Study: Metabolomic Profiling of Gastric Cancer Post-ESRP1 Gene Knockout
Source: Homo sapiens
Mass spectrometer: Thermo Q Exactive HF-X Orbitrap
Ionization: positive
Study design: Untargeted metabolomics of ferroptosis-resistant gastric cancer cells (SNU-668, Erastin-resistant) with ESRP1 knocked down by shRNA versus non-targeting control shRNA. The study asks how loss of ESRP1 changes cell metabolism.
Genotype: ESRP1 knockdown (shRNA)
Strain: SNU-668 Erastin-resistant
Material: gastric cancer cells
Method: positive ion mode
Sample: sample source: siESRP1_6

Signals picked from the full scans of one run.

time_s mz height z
29 223.9719 1.1e6 -
29 287.9383 9.8e5 -
30 511.0955 5.6e6 -
30 137.0709 5.0e6 -
30 177.0868 3.5e6 -
30 489.1135 2.8e6 -
30 260.1964 2.7e6 -
30 144.1018 2.5e6 -
30 533.0776 2.4e6 -
30 527.0692 1.6e6 -
30 549.0511 1.6e6 -
30 368.0225 9.0e5 -
30 173.0419 6.8e6 -
30 332.0944 4.7e6 -
30 260.1713 3.7e6 -
30 265.1112 3.2e6 -
30 114.0664 3.1e6 -
30 431.2354 2.7e6 -
30 354.0764 1.9e6 -
30 189.0158 1.7e6 -
30 235.0921 1.4e6 -
30 185.1283 1.1e6 -
30 144.0477 8.7e5 -
31 154.0264 7.3e6 -
31 170.0325 5.2e6 -
31 160.0344 4.4e6 -
31 154.0586 3.4e6 -
31 351.0680 3.2e6 -
31 115.0368 2.6e6 -
31 317.1926 2.5e6 -
31 244.0787 2.3e6 -
31 205.0817 2.0e6 -
31 488.2570 2.0e6 -
31 133.0738 1.9e6 -
31 104.0709 1.9e6 -
31 244.6322 1.7e6 -
31 117.0678 1.7e6 -
31 225.1316 1.7e6 -
31 105.0036 1.7e6 -
31 136.0480 1.6e6 -
